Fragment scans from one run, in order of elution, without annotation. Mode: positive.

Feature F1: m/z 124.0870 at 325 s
abundant, > 30 %: 124.0893. less abundant, 10–30 %: 84.9594	112.0274.

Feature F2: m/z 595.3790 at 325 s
abundant, > 30 %: 595.3807. low abundance, ≤ 10 %: 513.4786	452.9944	386.3617	403.8100	271.1555	459.8715	178.9616	501.0728	504.7873	200.8623	556.9630	240.1036	433.4292.

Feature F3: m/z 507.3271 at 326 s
abundant, > 30 %: 507.3302. low abundance, ≤ 10 %: 194.8989	297.9623	326.0282	350.8493	362.8082	487.3545	426.9282	437.0289	218.0594	459.1289	298.8572	142.0559	182.0105.

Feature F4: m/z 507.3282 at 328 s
abundant, > 30 %: 507.3312. low abundance, ≤ 10 %: 340.9626	368.8782	268.9138	434.9259	409.2892	207.8909	374.9145	467.1856	426.9126	298.9134	336.9943	458.1658	287.1454.

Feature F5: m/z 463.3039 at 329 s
abundant, > 30 %: 463.3030. low abundance, ≤ 10 %: 427.7376	395.2429	424.8441	423.3087	408.7003	409.8785	300.0661	220.9193	352.8218	365.1430	236.9418	266.8798	372.7833.

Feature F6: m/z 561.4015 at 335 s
abundant, > 30 %: 561.3966. low abundance, ≤ 10 %: 490.0381	360.8758	558.9865	362.8479	373.2361	416.9468	389.3073	416.8357	421.1959	509.2150	333.8415	493.9084	500.7982.

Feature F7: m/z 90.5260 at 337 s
abundant, > 30 %: 88.0237	79.0206. less abundant, 10–30 %: 87.0028.

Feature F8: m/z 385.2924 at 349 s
abundant, > 30 %: 385.2918. less abundant, 10–30 %: 170.0215	204.9303	343.4113. low abundance, ≤ 10 %: 365.2519	265.9333	324.3284	154.0480	324.8806	361.2208	224.0847	282.8133	356.9691	322.9348.

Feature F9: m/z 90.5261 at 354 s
abundant, > 30 %: 88.0238. less abundant, 10–30 %: 79.0192	78.0029. low abundance, ≤ 10 %: 87.0029	74.9751.

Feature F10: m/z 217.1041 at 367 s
abundant, > 30 %: 217.1047. less abundant, 10–30 %: 133.9291	151.9860. low abundance, ≤ 10 %: 80.9480	176.1196	170.9820	133.9608	195.0335	98.9751	136.9300	175.9776	194.9913.

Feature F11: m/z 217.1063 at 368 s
abundant, > 30 %: 217.1084. less abundant, 10–30 %: 177.0183	202.9485. low abundance, ≤ 10 %: 183.9344	133.9211	158.9926	151.9436	204.0891	193.0054	201.1350	132.0833	151.9741	174.9969	194.9811.

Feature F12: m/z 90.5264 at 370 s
abundant, > 30 %: 88.0234. less abundant, 10–30 %: 79.0162. low abundance, ≤ 10 %: 87.0029	77.9975.

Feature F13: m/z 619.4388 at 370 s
abundant, > 30 %: 619.4388. low abundance, ≤ 10 %: 177.1199	311.2658	404.8175	297.3326	445.1296	477.9853	482.3309	577.7999	230.9326	333.0013	341.1753	566.9429	576.9834.

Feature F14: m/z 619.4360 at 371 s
abundant, > 30 %: 619.4415. low abundance, ≤ 10 %: 337.9307	536.6145	346.2805	184.0784	252.9031	352.0199	522.9430	402.8537	429.1435	515.9233	438.8246	151.0162	575.6723.

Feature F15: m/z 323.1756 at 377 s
abundant, > 30 %: 323.1782	252.0889	251.0852. less abundant, 10–30 %: 235.0849	308.1474	223.0926	138.0159	225.0803	276.8655	195.0903	261.9343. low abundance, ≤ 10 %: 121.9545	207.0711	173.0850.

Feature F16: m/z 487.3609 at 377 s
abundant, > 30 %: 487.3596. low abundance, ≤ 10 %: 409.1176	283.1743	297.9242	406.8107	218.8906	285.9454	326.9457	268.8903	444.7825	452.9659	226.9385	371.1555	373.8078.

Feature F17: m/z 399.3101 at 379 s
abundant, > 30 %: 399.3062. low abundance, ≤ 10 %: 222.9999	298.8623	299.9491	155.0872	332.0356	136.9752	159.9917	219.1715	107.9870	261.0036	294.8401	332.8264	339.9230.

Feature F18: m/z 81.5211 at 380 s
abundant, > 30 %: 79.0183	76.5149. less abundant, 10–30 %: 79.5176.

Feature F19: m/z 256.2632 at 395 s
abundant, > 30 %: 256.2602. less abundant, 10–30 %: 220.1469. low abundance, ≤ 10 %: 102.0901	237.0201	169.0029	214.8669	179.1027	158.9239	80.9464	177.0163	198.9644	195.0168.

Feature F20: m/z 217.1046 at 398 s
abundant, > 30 %: 217.1062. low abundance, ≤ 10 %: 194.9788	95.0851	174.9574	156.9907	171.0657	211.9512	211.9975	140.9937	177.0152	187.9949	212.9875	98.9185	175.9076.

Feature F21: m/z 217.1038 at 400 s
abundant, > 30 %: 217.1037. less abundant, 10–30 %: 96.1143	151.9398. low abundance, ≤ 10 %: 171.0094	198.9917	195.0486	133.9297	143.0615	135.9278	163.1108	176.9772	80.9477	195.0028	176.1078.

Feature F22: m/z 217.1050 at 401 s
abundant, > 30 %: 217.1014. less abundant, 10–30 %: 194.9958	126.0552	115.9822	174.9568	151.9375. low abundance, ≤ 10 %: 98.9780	151.9777	188.9952	74.9307	109.0283	159.0225	193.9584	133.9324.

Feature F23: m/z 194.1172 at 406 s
abundant, > 30 %: 194.1195	135.0441. less abundant, 10–30 %: 131.0076	177.9870. low abundance, ≤ 10 %: 153.9359	176.0831	158.9176	170.9595	168.9310	156.8497.

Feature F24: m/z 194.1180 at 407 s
abundant, > 30 %: 194.1206. less abundant, 10–30 %: 135.0438. low abundance, ≤ 10 %: 89.0591	179.9956	168.9492	171.0150	74.9305	142.9666	175.1002	134.9886	182.9862.

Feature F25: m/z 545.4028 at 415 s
abundant, > 30 %: 545.4019. low abundance, ≤ 10 %: 182.9676	489.4444	524.9232	505.3080	179.0165	442.4830	507.5079	123.0625	377.1180	542.4941	166.0607	223.0796	184.0274.

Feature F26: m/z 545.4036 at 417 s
abundant, > 30 %: 545.4041. less abundant, 10–30 %: 524.4631. low abundance, ≤ 10 %: 375.9306	542.5657	309.9504	158.9623	159.0260	115.9586	228.9292	346.8591	136.9762	212.2019	500.4537	367.8274.

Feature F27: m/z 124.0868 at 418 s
abundant, > 30 %: 124.0875. less abundant, 10–30 %: 115.9620.

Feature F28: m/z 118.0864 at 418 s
abundant, > 30 %: 118.0845. low abundance, ≤ 10 %: 99.0402.

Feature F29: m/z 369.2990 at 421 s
abundant, > 30 %: 369.3014. less abundant, 10–30 %: 351.1579	291.9924. low abundance, ≤ 10 %: 129.0195	286.9990	202.9668	326.7214	367.2407	172.0697	188.9106	321.1021	232.8815.

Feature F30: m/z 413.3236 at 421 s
abundant, > 30 %: 413.3246. low abundance, ≤ 10 %: 341.9390	128.9865	355.1068	355.6582	308.8687	410.9657	378.9029	399.2460	355.0476	328.7720	367.1967	191.0000	336.0684.

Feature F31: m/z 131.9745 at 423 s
abundant, > 30 %: 121.0364	120.0227	103.1001	100.0076	111.0202	116.0723	89.0828	113.9644	109.0167.

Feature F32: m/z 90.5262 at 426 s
abundant, > 30 %: 88.0237	79.0178. less abundant, 10–30 %: 87.0059.

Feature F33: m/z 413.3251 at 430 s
abundant, > 30 %: 413.3210. low abundance, ≤ 10 %: 411.1564	367.8443	399.0768	370.0516	255.1357	278.8971	316.0132	82.9433	405.2680	378.8136	390.8818	307.8489	410.1803.

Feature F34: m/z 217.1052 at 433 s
abundant, > 30 %: 217.1039. less abundant, 10–30 %: 176.9565	74.9323	151.9407. low abundance, ≤ 10 %: 97.9930	117.0723	151.9799	194.9313	194.9824	130.0499.

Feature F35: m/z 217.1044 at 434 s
abundant, > 30 %: 217.1045. less abundant, 10–30 %: 98.9881. low abundance, ≤ 10 %: 126.9723	188.0340	195.0206	190.7901	199.1101	134.8861	176.9546.

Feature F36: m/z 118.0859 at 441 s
abundant, > 30 %: 118.0863. less abundant, 10–30 %: 105.0196.

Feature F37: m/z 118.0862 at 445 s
abundant, > 30 %: 118.0870. less abundant, 10–30 %: 118.0647	116.9729. low abundance, ≤ 10 %: 118.1190	117.9563.

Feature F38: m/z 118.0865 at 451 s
abundant, > 30 %: 118.0859. low abundance, ≤ 10 %: 107.0413.

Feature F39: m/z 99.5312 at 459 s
abundant, > 30 %: 87.0031	88.0054	79.0193	81.9582	93.0005	97.0089.

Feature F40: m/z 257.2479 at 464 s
abundant, > 30 %: 257.2488. less abundant, 10–30 %: 89.0610. low abundance, ≤ 10 %: 114.0930	196.9855	146.1327	211.0139	212.9655	175.9785	99.0778	222.9199	85.1031	212.9907	237.0294	122.9819.

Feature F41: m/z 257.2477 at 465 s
abundant, > 30 %: 257.2488. low abundance, ≤ 10 %: 103.0735	181.1538	163.1320	251.9631	82.9448	186.9154	239.1482	101.0588	83.0860	97.0654	252.9316	138.0988	177.0204.

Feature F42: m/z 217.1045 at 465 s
abundant, > 30 %: 217.1029. less abundant, 10–30 %: 195.0408. low abundance, ≤ 10 %: 194.9838	174.9551	176.9521	170.9454	133.9269	151.9774	192.9152	170.9062.

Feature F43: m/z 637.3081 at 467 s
abundant, > 30 %: 637.3071	581.2458	393.0840. less abundant, 10–30 %: 337.0202	582.2507	525.1843	132.0940. low abundance, ≤ 10 %: 162.9027	301.2098	289.1141	326.0480	260.9855	242.8507	501.2154.

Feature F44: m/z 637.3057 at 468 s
abundant, > 30 %: 637.3032	581.2446. less abundant, 10–30 %: 393.0861	582.2339	295.1216	518.1742	525.1754	220.9324	432.2887	85.0510	312.0954	372.0583	390.8518	406.6855.

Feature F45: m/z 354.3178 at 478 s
abundant, > 30 %: 354.3179	331.3057. less abundant, 10–30 %: 77.0051	332.3174	80.9444	149.0982	188.1621	95.0092	164.9082	226.9528	111.1153	314.9026	327.8887	75.0263.

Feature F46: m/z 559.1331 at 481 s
abundant, > 30 %: 559.1335. less abundant, 10–30 %: 442.8915	373.1006	90.0541	509.9285. low abundance, ≤ 10 %: 494.8653	498.9817	556.5404	309.0220	227.8558	308.9108	435.7082	538.1231	321.7448.

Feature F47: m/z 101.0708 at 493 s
abundant, > 30 %: 101.0711. low abundance, ≤ 10 %: 98.0061.

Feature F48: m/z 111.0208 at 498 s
abundant, > 30 %: 97.0085	109.0164	106.0135	100.0099. less abundant, 10–30 %: 88.0218	88.0041	96.0155	111.0233	98.0099	87.0037	97.0555.

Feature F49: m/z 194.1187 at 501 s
abundant, > 30 %: 194.1187. less abundant, 10–30 %: 135.0450	135.9017	103.0472	149.0915	169.9487. low abundance, ≤ 10 %: 125.1017	176.9702	191.9813	166.1204	136.0484	151.9373.

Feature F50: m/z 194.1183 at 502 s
abundant, > 30 %: 194.1197. less abundant, 10–30 %: 135.0424. low abundance, ≤ 10 %: 177.1004	169.9769	90.9737	154.9617	119.9657	136.0876	172.9848.

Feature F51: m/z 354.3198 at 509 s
abundant, > 30 %: 331.3054	354.3177	332.3073. less abundant, 10–30 %: 349.3072	313.2971	131.0887	77.0040	129.0782	329.9261	336.0761	285.9719	290.8494	295.2341	267.0510.

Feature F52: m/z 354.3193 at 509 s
abundant, > 30 %: 331.3052	354.3162	313.2894. less abundant, 10–30 %: 77.0051	332.3063	158.9636	218.9223	331.2550	161.0933	127.0909	240.8278	286.8100	90.9778	251.2851.

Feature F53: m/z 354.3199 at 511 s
abundant, > 30 %: 331.3049	354.3225	313.2883. less abundant, 10–30 %: 314.2952	272.8568	349.3169	332.3054	95.0167	167.1175	291.1017	333.3007	350.3269	295.2756	309.0974.

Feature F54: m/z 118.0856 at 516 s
abundant, > 30 %: 118.0862. less abundant, 10–30 %: 116.9715	117.9819. low abundance, ≤ 10 %: 117.9618.

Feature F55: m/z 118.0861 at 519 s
abundant, > 30 %: 118.0869. low abundance, ≤ 10 %: 115.9600.

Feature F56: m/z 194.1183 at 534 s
abundant, > 30 %: 194.1189	135.0433. less abundant, 10–30 %: 135.0071	169.9784	128.9281	140.0304	97.9917. low abundance, ≤ 10 %: 83.0601.

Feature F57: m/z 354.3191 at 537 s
abundant, > 30 %: 331.3042	354.3150. less abundant, 10–30 %: 332.3097	77.0070	131.0918	349.3356. low abundance, ≤ 10 %: 311.1302	121.0747	166.1617	295.9498	113.0738	177.1346	179.9430	216.9230.

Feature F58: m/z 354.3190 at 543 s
abundant, > 30 %: 331.3029	354.3163. less abundant, 10–30 %: 349.3058	151.0409	342.7302. low abundance, ≤ 10 %: 226.9467	299.8366	133.0280	147.0838	253.0906	331.2183	316.1008	244.0785	251.9777.

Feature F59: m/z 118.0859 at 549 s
abundant, > 30 %: 118.0864. less abundant, 10–30 %: 116.9702. low abundance, ≤ 10 %: 117.0173	117.9784	117.0735.

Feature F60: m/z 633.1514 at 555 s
abundant, > 30 %: 633.1521. low abundance, ≤ 10 %: 330.9268	373.0927	224.0763	208.8911	296.8955	302.7931	358.0617	401.4041	514.7924	300.8091	447.1099	567.7067	282.8238.

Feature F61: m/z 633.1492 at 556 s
abundant, > 30 %: 633.1496. low abundance, ≤ 10 %: 223.0750	373.1163	631.3775	250.9710	363.0131	226.9522	422.7223	448.1096	548.7083	567.1626	592.9427	470.8520	530.5647.

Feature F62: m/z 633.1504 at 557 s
abundant, > 30 %: 633.1483. low abundance, ≤ 10 %: 373.0969	357.0684	515.0784	617.5639	313.7991	445.1266	216.9246	396.0755	229.0174	496.8645	627.2623	322.8979	284.0361.

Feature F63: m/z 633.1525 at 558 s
abundant, > 30 %: 633.1465. low abundance, ≤ 10 %: 373.0842	203.1434	146.9880	569.3657	586.7693	277.1578	241.0942	243.9639	135.9697	242.8401	190.9093	226.9535	450.1073.

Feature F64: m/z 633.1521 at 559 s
abundant, > 30 %: 633.1485. less abundant, 10–30 %: 184.8868	588.6811	433.2720	158.9636	571.3761	631.1796. low abundance, ≤ 10 %: 355.0770	614.7850	245.0849	307.9885	598.4140	243.0711	284.8065.

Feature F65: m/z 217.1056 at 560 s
abundant, > 30 %: 217.1067. less abundant, 10–30 %: 133.9306	189.1110	197.0051. low abundance, ≤ 10 %: 176.9522	189.1655	193.9614	135.9279	151.9387.

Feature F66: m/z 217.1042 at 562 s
abundant, > 30 %: 217.1034. less abundant, 10–30 %: 133.9329	110.0422	175.0949	154.9380. low abundance, ≤ 10 %: 174.9463	194.9700	90.9746	215.1246	183.0800	169.9529	200.0842	210.8920.

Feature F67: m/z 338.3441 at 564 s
abundant, > 30 %: 338.3437. less abundant, 10–30 %: 321.3144	135.1157	100.0742. low abundance, ≤ 10 %: 184.1666	272.8352	274.8754	280.7929	87.0629	304.3062	82.9451	209.1861	227.2193	270.9873.

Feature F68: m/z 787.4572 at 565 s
abundant, > 30 %: 787.4591. less abundant, 10–30 %: 405.2238	199.1367. low abundance, ≤ 10 %: 184.0750	603.3573	181.1245	785.5302	185.1141	365.2340	589.3460	765.4407	766.4778	784.5179	765.5065.

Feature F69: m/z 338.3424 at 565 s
abundant, > 30 %: 338.3445. less abundant, 10–30 %: 97.0990	139.0452. low abundance, ≤ 10 %: 139.1105	316.1613	191.1772	95.0829	149.0147	218.9280	226.2149	80.9460	300.7974	301.1030	153.1172.

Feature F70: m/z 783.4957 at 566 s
abundant, > 30 %: 199.1333	181.1221	185.1181	783.5035	567.3483	766.4767	167.1085	405.2232	765.4651	767.4768	221.1180	589.3392	383.2461	568.3597.

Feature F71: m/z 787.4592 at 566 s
abundant, > 30 %: 787.4617. less abundant, 10–30 %: 184.0749. low abundance, ≤ 10 %: 405.2229	766.4911	784.5154	383.2415	765.4685	603.3514	207.0982	199.1366	783.5393	664.9205	221.1170	125.1018.

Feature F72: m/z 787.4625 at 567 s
abundant, > 30 %: 787.4629. less abundant, 10–30 %: 184.0735	186.1190	185.1151	384.2509	405.2268	181.1239. low abundance, ≤ 10 %: 184.8864	167.1058	569.3693	766.4973	767.4807	405.1771	603.4549.

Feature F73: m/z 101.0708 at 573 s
abundant, > 30 %: 101.0724. less abundant, 10–30 %: 98.0067	89.0023	97.0271	99.0092. low abundance, ≤ 10 %: 88.0239.

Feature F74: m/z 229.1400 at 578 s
abundant, > 30 %: 229.1390. less abundant, 10–30 %: 163.9574. low abundance, ≤ 10 %: 182.9773	206.9982	95.0860	119.9803	74.8818	200.0931	148.0888.

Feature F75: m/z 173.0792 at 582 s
abundant, > 30 %: 173.0782. less abundant, 10–30 %: 130.9636. low abundance, ≤ 10 %: 151.9408	134.0827.

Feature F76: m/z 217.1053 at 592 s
abundant, > 30 %: 217.1038	174.9531. less abundant, 10–30 %: 176.9512	143.9561. low abundance, ≤ 10 %: 133.9088	187.8739	152.9277.

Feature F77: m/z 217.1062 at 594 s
abundant, > 30 %: 217.1043. less abundant, 10–30 %: 80.9495	192.9733. low abundance, ≤ 10 %: 133.9299	176.1036	115.0555	174.9551	90.9793	176.9572	157.9785	129.0392	193.9611.

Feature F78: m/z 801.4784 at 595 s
abundant, > 30 %: 801.4763. less abundant, 10–30 %: 221.1150. low abundance, ≤ 10 %: 603.3554	419.2379	199.1338	797.5259	780.4896	405.2276	798.5441	581.3643	181.1206	184.0743	207.1040	779.4980.

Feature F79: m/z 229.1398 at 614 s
abundant, > 30 %: 229.1411. less abundant, 10–30 %: 165.9610. low abundance, ≤ 10 %: 80.9477	186.9875	186.0540	189.1108	168.9799	194.1247.

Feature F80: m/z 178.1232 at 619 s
abundant, > 30 %: 178.1242. less abundant, 10–30 %: 119.0376. low abundance, ≤ 10 %: 91.0561	80.9497	135.9171	139.9866	153.9374	106.0830.

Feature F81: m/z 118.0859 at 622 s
abundant, > 30 %: 118.0870. less abundant, 10–30 %: 117.9581	116.9762. low abundance, ≤ 10 %: 117.9816.

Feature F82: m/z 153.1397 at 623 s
abundant, > 30 %: 153.1383. low abundance, ≤ 10 %: 111.0564	143.9953.

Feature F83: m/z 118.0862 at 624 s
abundant, > 30 %: 118.0877. low abundance, ≤ 10 %: 112.9678.

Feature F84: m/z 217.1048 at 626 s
abundant, > 30 %: 217.1037. less abundant, 10–30 %: 192.9698. low abundance, ≤ 10 %: 151.9464	188.1252	176.9589	133.9284	90.9765	80.9430	176.0617	200.0680	176.0378.

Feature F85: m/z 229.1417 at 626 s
abundant, > 30 %: 229.1417. less abundant, 10–30 %: 91.9822	186.9798	119.9757	142.9906	111.1129	145.9519	148.0872	150.0659. low abundance, ≤ 10 %: 199.0950	188.1264	172.0921	214.0504	153.1337.

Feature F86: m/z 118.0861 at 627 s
abundant, > 30 %: 118.0845. low abundance, ≤ 10 %: 94.9419.

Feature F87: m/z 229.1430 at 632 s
abundant, > 30 %: 229.1403. less abundant, 10–30 %: 163.9729	186.9863	149.1220. low abundance, ≤ 10 %: 187.8988	184.8907	204.9904	201.0941	164.9304	213.1018.

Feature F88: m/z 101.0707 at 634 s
abundant, > 30 %: 101.0708. low abundance, ≤ 10 %: 98.0086.

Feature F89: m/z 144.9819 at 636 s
abundant, > 30 %: 121.9648	144.9831. less abundant, 10–30 %: 134.9859	85.0414	119.9694. low abundance, ≤ 10 %: 116.9742	117.9590	122.9701	103.0559	117.9771	104.0453	114.9476	135.9719.

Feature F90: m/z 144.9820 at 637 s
abundant, > 30 %: 144.9829	121.9662. less abundant, 10–30 %: 131.9482	122.9643	123.9392. low abundance, ≤ 10 %: 117.9794.

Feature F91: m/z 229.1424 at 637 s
abundant, > 30 %: 229.1431. less abundant, 10–30 %: 184.8906. low abundance, ≤ 10 %: 147.1419	186.9759	188.9766	189.1119.

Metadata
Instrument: maXis
Run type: pooled QC
Project: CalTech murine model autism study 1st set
